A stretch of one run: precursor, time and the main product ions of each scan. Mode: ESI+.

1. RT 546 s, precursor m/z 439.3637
mass/charge | int [%]
---: | ---:
95.0884 | 3
107.0847 | 3
109.1031 | 4
119.0869 | 3
121.1031 | 4
123.1188 | 4
133.1023 | 6
135.1188 | 6
137.1340 | 5
145.1031 | 3
147.1142 | 4
149.0978 | 6
150.1034 | 3
151.1133 | 3
161.1346 | 2
163.1144 | 4
163.1482 | 2
173.1346 | 3
175.1517 | 3
177.1672 | 4
187.1499 | 3
189.1653 | 3
191.1819 | 2
193.1618 | 3
205.1623 | 2
233.1569 | 5
233.1897 | 2
271.2465 | 3
287.2406 | 7
301.2156 | 4
405.3557 | 2
421.3621 | 4
423.3539 | 2
424.3741 | 3
437.3481 | 4
439.3627 | 100

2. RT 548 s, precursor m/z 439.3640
mass/charge | int [%]
---: | ---:
95.0872 | 9
109.1012 | 5
111.1202 | 5
121.1034 | 10
133.1018 | 6
135.1157 | 7
147.1195 | 6
149.0968 | 5
205.2001 | 6
217.1967 | 6
233.1557 | 6
287.2456 | 8
301.2213 | 9
421.3300 | 5
439.3628 | 100

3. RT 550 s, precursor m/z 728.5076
mass/charge | int [%]
---: | ---:
115.0759 | 1
157.1115 | 1
175.1360 | 2
186.1274 | 1
331.2159 | 1
337.1128 | 1
371.2409 | 1
389.2596 | 1
447.2977 | 2
505.3493 | 2
563.3773 | 1
621.4283 | 1
679.4738 | 1
724.9799 | 5
725.5018 | 12
725.8396 | 12
726.0051 | 2
726.1785 | 12
726.5105 | 4
726.8429 | 1
728.5082 | 100

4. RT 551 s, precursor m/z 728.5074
mass/charge | int [%]
---: | ---:
99.0821 | 1
117.0931 | 2
157.1081 | 1
175.1373 | 2
186.1281 | 1
295.0103 | 1
313.2058 | 1
389.2587 | 2
390.2626 | 1
447.2975 | 2
487.3306 | 1
505.3446 | 1
506.3418 | 1
563.3873 | 1
621.4258 | 1
679.4682 | 1
724.9725 | 2
725.5056 | 7
725.8414 | 9
725.9749 | 1
726.1760 | 5
726.5119 | 4
726.8397 | 1
728.5090 | 100

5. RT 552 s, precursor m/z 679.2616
mass/charge | int [%]
---: | ---:
337.1098 | 50
338.1143 | 13
365.1398 | 100
366.1451 | 25
381.3867 | 9
645.6415 | 9
677.4389 | 4

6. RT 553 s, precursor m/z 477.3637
mass/charge | int [%]
---: | ---:
251.0481 | 11
307.1173 | 10
308.1161 | 6
363.1809 | 12
477.3612 | 100

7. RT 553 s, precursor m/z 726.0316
mass/charge | int [%]
---: | ---:
115.0775 | 14
117.0926 | 31
157.1284 | 14
175.1335 | 34
186.1272 | 16
215.1464 | 22
233.1149 | 12
233.1666 | 13
273.1899 | 12
313.2041 | 30
337.1105 | 39
338.1124 | 23
387.2227 | 11
389.2551 | 24
445.2834 | 11
447.2971 | 38
448.3047 | 11
467.3193 | 16
505.3469 | 42
506.3484 | 18
563.3859 | 24
564.3903 | 13
621.4308 | 35
622.4263 | 13
667.3355 | 12
679.4667 | 29
723.4039 | 100
723.4847 | 12
723.6091 | 14
724.4178 | 52
724.4709 | 47

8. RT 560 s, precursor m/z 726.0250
mass/charge | int [%]
---: | ---:
115.0740 | 12
117.0910 | 29
175.1346 | 11
186.1264 | 14
291.2156 | 14
337.1026 | 24
447.3044 | 13
505.3362 | 11
563.3892 | 13
621.4242 | 14
667.3264 | 22
668.3414 | 12
679.4744 | 11
723.4015 | 100
724.4060 | 61
724.4680 | 15

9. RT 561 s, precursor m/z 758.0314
mass/charge | int [%]
---: | ---:
117.0919 | 1
186.1205 | 1
337.1086 | 1
389.2592 | 2
429.2920 | 1
445.2364 | 2
447.3027 | 1
505.3463 | 2
563.3901 | 1
621.4309 | 2
679.4691 | 1
755.4681 | 3
755.5474 | 1
756.4649 | 2
756.5273 | 3
758.0300 | 100

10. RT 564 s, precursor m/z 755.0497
mass/charge | int [%]
---: | ---:
115.0771 | 37
117.0926 | 92
157.1047 | 70
175.1354 | 61
186.1237 | 75
215.1451 | 41
233.1786 | 23
313.2049 | 43
331.2112 | 35
337.1123 | 44
371.2417 | 22
389.2554 | 100
390.2620 | 25
445.2515 | 25
447.2962 | 88
505.3398 | 67
506.3412 | 51
563.3842 | 72
564.3904 | 31
621.4263 | 66
679.4692 | 79
680.4549 | 24
737.5080 | 33
751.5117 | 33
753.4942 | 40
753.5495 | 37

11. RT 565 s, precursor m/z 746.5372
mass/charge | int [%]
---: | ---:
87.0468 | 11
99.0820 | 23
115.0755 | 51
117.0929 | 85
157.1051 | 26
157.1240 | 26
175.1348 | 53
186.1253 | 30
215.1490 | 13
233.1771 | 30
255.1599 | 16
313.2011 | 31
331.2118 | 36
371.2462 | 20
387.2395 | 18
389.2553 | 89
390.2592 | 21
429.2862 | 14
445.2796 | 31
447.2975 | 100
448.3013 | 23
503.3259 | 23
505.3399 | 91
506.3447 | 26
561.3661 | 12
563.3836 | 68
564.3904 | 22
619.4110 | 18
621.4273 | 61
622.4291 | 25
679.4710 | 47
680.4702 | 24
735.4954 | 11
737.5164 | 48
738.5143 | 19
744.8523 | 18

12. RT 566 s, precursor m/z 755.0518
mass/charge | int [%]
---: | ---:
81.0312 | 23
115.0777 | 47
117.0929 | 57
157.1012 | 25
157.1231 | 25
175.1363 | 25
186.1263 | 74
233.1796 | 34
389.2526 | 97
445.2391 | 29
447.2961 | 60
448.2991 | 33
505.3399 | 100
561.3738 | 26
563.3807 | 81
564.3859 | 31
621.4272 | 57
679.4762 | 47
680.4690 | 34
737.5119 | 57
751.4623 | 22
751.5276 | 35
752.5319 | 33
753.4977 | 24

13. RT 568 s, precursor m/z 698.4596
mass/charge | int [%]
---: | ---:
87.0475 | 6
300.2964 | 5
337.1109 | 5
355.3019 | 5
384.3283 | 10
401.3475 | 5
533.3325 | 5
675.4516 | 5
675.9517 | 5
698.4614 | 100

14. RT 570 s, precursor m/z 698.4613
mass/charge | int [%]
---: | ---:
87.0456 | 5
117.0889 | 4
384.3311 | 7
401.3575 | 6
417.2520 | 8
591.3848 | 5
698.4587 | 100

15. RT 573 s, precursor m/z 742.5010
mass/charge | int [%]
---: | ---:
99.0817 | 4
115.0794 | 4
117.0899 | 7
175.1371 | 4
186.1254 | 4
233.1671 | 4
311.1773 | 3
337.1067 | 4
389.2525 | 6
445.2838 | 5
447.3002 | 6
505.3405 | 5
506.3514 | 4
563.3815 | 4
621.4198 | 4
679.4764 | 5
719.4975 | 4
742.5029 | 100

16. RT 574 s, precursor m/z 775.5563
mass/charge | int [%]
---: | ---:
99.0810 | 22
108.0875 | 9
115.0758 | 21
117.0917 | 89
118.0953 | 11
157.1040 | 36
157.1227 | 17
175.1346 | 71
177.1144 | 9
186.1251 | 29
215.1616 | 14
233.1773 | 32
255.1584 | 16
313.2000 | 35
331.2134 | 31
371.2475 | 18
387.2412 | 9
389.2538 | 82
390.2587 | 28
429.2864 | 15
445.2862 | 9
447.2993 | 88
448.3012 | 24
503.3242 | 19
505.3405 | 100
506.3469 | 29
561.3673 | 14
563.3828 | 82
564.3879 | 16
619.4117 | 18
621.4250 | 50
622.4284 | 34
679.4706 | 63
680.4752 | 16
737.5119 | 44
738.5146 | 21

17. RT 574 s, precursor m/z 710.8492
mass/charge | int [%]
---: | ---:
108.0875 | 5
117.0911 | 9
157.1262 | 5
175.1316 | 5
233.1771 | 6
337.1057 | 11
365.1400 | 100
366.1453 | 32
367.1460 | 4
505.3432 | 4
708.5031 | 5

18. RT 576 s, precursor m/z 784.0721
mass/charge | int [%]
---: | ---:
87.0436 | 18
115.0754 | 43
117.0915 | 97
157.1053 | 46
159.1408 | 19
175.1345 | 87
186.1251 | 43
215.1447 | 32
233.1784 | 50
244.1716 | 29
291.2068 | 17
302.2134 | 27
313.1921 | 21
331.2114 | 24
337.1078 | 32
389.2549 | 59
390.2708 | 24
445.2291 | 21
447.2964 | 87
448.3038 | 23
505.3353 | 99
563.3813 | 100
603.3983 | 17
621.4326 | 49
622.4257 | 17
677.4330 | 19
679.4681 | 64
680.4739 | 28
725.5127 | 28
726.1792 | 42
737.5065 | 47
738.5156 | 29
781.5406 | 19

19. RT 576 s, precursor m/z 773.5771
mass/charge | int [%]
---: | ---:
99.0814 | 19
115.0766 | 29
117.0917 | 67
157.1055 | 27
157.1233 | 26
175.1344 | 69
177.1188 | 12
186.1252 | 43
215.1468 | 16
233.1780 | 31
313.2018 | 31
331.2133 | 29
371.2423 | 22
387.2399 | 16
389.2555 | 78
390.2563 | 15
429.2896 | 14
445.2830 | 23
447.2981 | 100
448.3022 | 29
487.3294 | 13
503.3235 | 19
505.3411 | 91
506.3456 | 28
561.3669 | 18
563.3826 | 89
564.3868 | 23
619.4074 | 17
621.4268 | 82
622.4266 | 31
677.4542 | 12
679.4663 | 61
680.4759 | 21
735.4938 | 16
737.5072 | 54
738.5228 | 15

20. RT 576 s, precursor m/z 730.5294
mass/charge | int [%]
---: | ---:
117.0925 | 13
233.1772 | 6
447.2949 | 5
704.9766 | 5
727.4796 | 100
727.9821 | 64
728.4840 | 38
728.9821 | 15

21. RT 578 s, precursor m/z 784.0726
mass/charge | int [%]
---: | ---:
99.0809 | 20
108.0876 | 32
115.0753 | 30
117.0930 | 100
137.1071 | 20
157.1018 | 25
157.1235 | 32
175.1334 | 43
176.1358 | 16
186.1254 | 27
215.1492 | 45
233.1790 | 28
313.2059 | 26
331.2117 | 31
337.1104 | 25
389.2557 | 92
390.2564 | 20
447.2951 | 72
448.3048 | 26
503.3208 | 23
505.3468 | 66
506.3480 | 28
563.3836 | 62
621.4242 | 45
622.4200 | 18
679.4691 | 31
680.4751 | 17
725.5065 | 23
726.1590 | 32
737.5187 | 27
738.5203 | 16

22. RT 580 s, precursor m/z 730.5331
mass/charge | int [%]
---: | ---:
99.0818 | 9
108.0866 | 11
115.0748 | 5
117.0916 | 16
137.1024 | 4
166.1298 | 5
175.1375 | 10
233.1726 | 11
389.2592 | 5
563.3895 | 6
679.4680 | 6
704.4768 | 7
704.9730 | 8
727.4781 | 100
727.9803 | 75
728.4836 | 32
728.9834 | 8

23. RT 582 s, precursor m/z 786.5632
mass/charge | int [%]
---: | ---:
81.0339 | 38
99.0826 | 82
117.0930 | 91
118.0961 | 40
137.1065 | 65
157.1039 | 47
175.1395 | 39
186.1273 | 40
233.1775 | 46
273.1877 | 40
337.1049 | 66
389.2537 | 71
447.2996 | 62
505.3454 | 100
563.3745 | 89
621.4288 | 50
737.5073 | 43

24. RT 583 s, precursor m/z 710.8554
mass/charge | int [%]
---: | ---:
117.0918 | 7
137.1079 | 5
337.1042 | 6
365.1375 | 100
366.1453 | 42
367.1460 | 10
563.3765 | 5
707.5064 | 5
708.4930 | 7

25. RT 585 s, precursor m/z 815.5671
mass/charge | int [%]
---: | ---:
117.0945 | 2
157.1016 | 2
186.1269 | 1
233.1791 | 1
244.1618 | 1
291.2193 | 1
331.2088 | 1
337.1093 | 3
338.1173 | 1
371.2529 | 1
389.2554 | 3
447.2966 | 2
467.3186 | 1
505.3477 | 2
506.3527 | 1
563.3831 | 1
621.4270 | 1
622.4322 | 1
679.4638 | 2
737.5093 | 1
795.5599 | 1
796.5402 | 1
815.5681 | 100

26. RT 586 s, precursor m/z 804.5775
mass/charge | int [%]
---: | ---:
99.0812 | 29
108.0871 | 18
115.0764 | 38
117.0920 | 82
157.1048 | 38
157.1241 | 42
175.1333 | 50
186.1248 | 31
215.1470 | 24
233.1759 | 34
313.2027 | 24
331.2126 | 23
371.2437 | 15
389.2558 | 81
390.2608 | 19
447.2976 | 100
448.3037 | 21
503.3205 | 14
505.3411 | 84
506.3433 | 25
545.3713 | 16
561.3702 | 16
563.3862 | 80
564.3842 | 31
619.4127 | 25
621.4254 | 82
622.4307 | 22
679.4685 | 66
680.4781 | 25
737.5117 | 47
738.5158 | 23
745.1859 | 18
745.5184 | 18
795.5512 | 46
796.5555 | 18
802.8948 | 34

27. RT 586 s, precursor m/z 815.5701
mass/charge | int [%]
---: | ---:
99.0824 | 1
115.0784 | 1
117.0908 | 2
157.1234 | 1
175.1323 | 1
186.1237 | 1
215.1489 | 1
233.1777 | 1
244.1645 | 1
337.1102 | 1
389.2533 | 1
447.3009 | 2
505.3412 | 2
506.3475 | 1
563.3810 | 2
621.4275 | 1
622.4327 | 1
679.4701 | 2
680.4673 | 1
737.5056 | 1
738.5054 | 1
795.5491 | 1
796.5442 | 1
815.5680 | 100

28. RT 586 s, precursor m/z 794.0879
mass/charge | int [%]
---: | ---:
59.0524 | 8
79.0672 | 6
87.0452 | 25
99.0827 | 20
101.0975 | 8
108.0861 | 59
115.0769 | 49
117.0923 | 100
118.0972 | 7
137.1076 | 33
157.1236 | 42
166.1307 | 16
175.1338 | 87
176.1387 | 7
231.1616 | 7
233.1757 | 33
234.1798 | 10
251.1874 | 7
273.2043 | 5
291.2187 | 18
309.2299 | 13
337.1061 | 6
338.1108 | 6
367.2747 | 13
409.2709 | 6
425.3156 | 11
438.7923 | 6
467.8277 | 8
483.3577 | 8
496.3454 | 9
496.8330 | 8
525.3593 | 6
554.3739 | 8
679.4736 | 5
745.1985 | 5
792.5441 | 5

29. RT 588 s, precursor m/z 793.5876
mass/charge | int [%]
---: | ---:
59.0520 | 5
79.0652 | 5
87.0451 | 24
87.0798 | 5
99.0814 | 27
101.0977 | 7
108.0866 | 89
115.0764 | 54
117.0920 | 100
118.0944 | 8
137.1074 | 56
157.1240 | 41
158.1302 | 6
159.1396 | 10
166.1283 | 31
175.1343 | 91
176.1385 | 7
195.1468 | 6
204.1532 | 8
231.1565 | 5
233.1768 | 66
234.1763 | 5
251.1900 | 8
262.1985 | 8
291.2183 | 12
309.2346 | 12
349.2622 | 4
367.2722 | 15
368.2772 | 4
409.2710 | 7
425.3167 | 16
447.3075 | 4
467.3120 | 5
483.3569 | 5
744.8625 | 4

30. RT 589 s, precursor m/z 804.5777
mass/charge | int [%]
---: | ---:
99.0795 | 18
108.0863 | 15
115.0761 | 24
117.0927 | 81
157.1067 | 39
157.1230 | 34
175.1341 | 66
186.1262 | 47
233.1772 | 28
313.2016 | 23
331.2135 | 26
371.2431 | 16
387.2437 | 15
389.2547 | 71
390.2570 | 19
445.2825 | 19
447.2970 | 100
448.3007 | 29
503.3251 | 17
505.3398 | 85
506.3417 | 22
561.3664 | 19
563.3825 | 85
564.3829 | 25
619.4171 | 19
621.4261 | 76
622.4290 | 22
677.4515 | 18
679.4681 | 66
680.4763 | 21
735.4894 | 15
737.5082 | 59
738.5109 | 22
744.8483 | 15
795.5482 | 32
802.8884 | 16

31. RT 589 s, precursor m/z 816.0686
mass/charge | int [%]
---: | ---:
117.0911 | 1
157.1055 | 1
175.1369 | 1
186.1264 | 2
233.1735 | 1
273.1891 | 1
389.2541 | 2
447.2988 | 3
505.3380 | 2
563.3834 | 1
564.3875 | 1
621.4256 | 1
622.4301 | 1
679.4576 | 1
680.4701 | 1
737.5123 | 1
814.5594 | 16
816.0710 | 100

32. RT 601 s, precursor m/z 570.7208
mass/charge | int [%]
---: | ---:
154.0568 | 2
156.0771 | 2
174.0724 | 2
175.0755 | 2
183.0770 | 2
203.0946 | 4
209.0175 | 2
232.1140 | 3
247.0453 | 2
249.0658 | 6
365.1465 | 3
423.1902 | 3
481.2351 | 2
505.3375 | 2
570.7230 | 100

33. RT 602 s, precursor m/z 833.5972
mass/charge | int [%]
---: | ---:
99.0819 | 26
115.0768 | 37
117.0920 | 87
157.1061 | 49
175.1346 | 73
186.1253 | 56
206.1411 | 18
215.1468 | 34
233.1774 | 55
244.1692 | 17
291.2194 | 18
313.2036 | 38
331.2095 | 22
371.2409 | 17
387.2390 | 24
389.2556 | 100
390.2606 | 17
445.2847 | 20
447.2990 | 96
503.3260 | 26
505.3424 | 88
506.3445 | 22
563.3819 | 87
564.3845 | 29
621.4265 | 78
622.4373 | 20
677.4603 | 20
679.4679 | 61
680.4682 | 28
735.5032 | 17
737.5129 | 48
738.5119 | 22
795.5507 | 46
796.5552 | 27
830.0712 | 30
830.5673 | 19

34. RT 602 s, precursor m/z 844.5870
mass/charge | int [%]
---: | ---:
117.0935 | 1
157.1101 | 1
175.1329 | 2
186.1249 | 2
215.1419 | 1
233.1783 | 1
331.2131 | 1
337.0902 | 1
389.2494 | 2
447.3016 | 2
505.3421 | 2
506.3405 | 1
563.3795 | 2
621.4247 | 2
679.4716 | 2
680.4708 | 1
737.5107 | 2
738.5236 | 1
795.5446 | 1
796.5526 | 1
843.0726 | 1
844.5891 | 100

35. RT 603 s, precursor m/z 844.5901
mass/charge | int [%]
---: | ---:
99.0819 | 1
117.0904 | 1
157.1068 | 2
175.1307 | 1
186.1239 | 1
215.1458 | 1
233.1751 | 1
244.1641 | 1
313.2194 | 1
337.1071 | 2
389.2546 | 1
447.2995 | 2
505.3446 | 2
506.3480 | 1
561.3739 | 1
563.3751 | 2
564.3865 | 1
621.4101 | 2
622.4254 | 1
679.4685 | 3
680.4830 | 1
737.5096 | 1
738.5182 | 1
795.5536 | 1
844.5873 | 100

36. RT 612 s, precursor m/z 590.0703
mass/charge | int [%]
---: | ---:
174.0728 | 5
203.0962 | 3
204.0911 | 2
232.1138 | 4
233.1119 | 1
249.0635 | 2
261.1361 | 5
337.1066 | 2
365.1468 | 2
389.2506 | 2
447.2986 | 2
505.3275 | 2
539.2701 | 2
587.5577 | 2
590.0693 | 100

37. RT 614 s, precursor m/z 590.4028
mass/charge | int [%]
---: | ---:
115.0762 | 1
155.0795 | 3
174.0734 | 5
175.0731 | 2
175.1357 | 1
203.0941 | 4
204.0963 | 2
207.0191 | 1
232.1069 | 2
233.1110 | 3
249.0636 | 3
251.0561 | 1
307.1028 | 2
447.2986 | 2
481.2402 | 2
505.3421 | 3
563.3844 | 3
590.4046 | 100

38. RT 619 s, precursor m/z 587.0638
mass/charge | int [%]
---: | ---:
115.0762 | 48
117.0904 | 83
155.0797 | 51
161.0814 | 46
174.0743 | 100
175.0696 | 48
175.1297 | 64
203.0920 | 74
204.0916 | 43
232.1165 | 79
389.2518 | 45
409.7655 | 49
496.8309 | 43
558.0238 | 82

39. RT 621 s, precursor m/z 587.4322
mass/charge | int [%]
---: | ---:
87.0382 | 24
99.0787 | 24
108.0848 | 27
115.0751 | 26
117.0920 | 100
157.1242 | 23
203.0967 | 29
233.1743 | 26
558.0231 | 44

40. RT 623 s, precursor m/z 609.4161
mass/charge | int [%]
---: | ---:
99.0809 | 1
115.0737 | 2
117.0918 | 1
155.0816 | 2
174.0699 | 3
175.0728 | 2
175.1352 | 2
203.0935 | 3
204.0880 | 2
205.0889 | 1
232.1160 | 2
233.1076 | 1
233.1755 | 1
249.0661 | 2
261.1349 | 1
290.1592 | 1
365.1353 | 1
387.2279 | 1
389.2514 | 2
423.1925 | 1
429.2952 | 1
438.2887 | 1
445.2787 | 1
447.2999 | 2
448.3002 | 1
467.3118 | 1
496.3376 | 1
505.3393 | 2
563.3790 | 3
609.4164 | 100

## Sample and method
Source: Homo sapiens
Mass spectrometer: maXis
Preparation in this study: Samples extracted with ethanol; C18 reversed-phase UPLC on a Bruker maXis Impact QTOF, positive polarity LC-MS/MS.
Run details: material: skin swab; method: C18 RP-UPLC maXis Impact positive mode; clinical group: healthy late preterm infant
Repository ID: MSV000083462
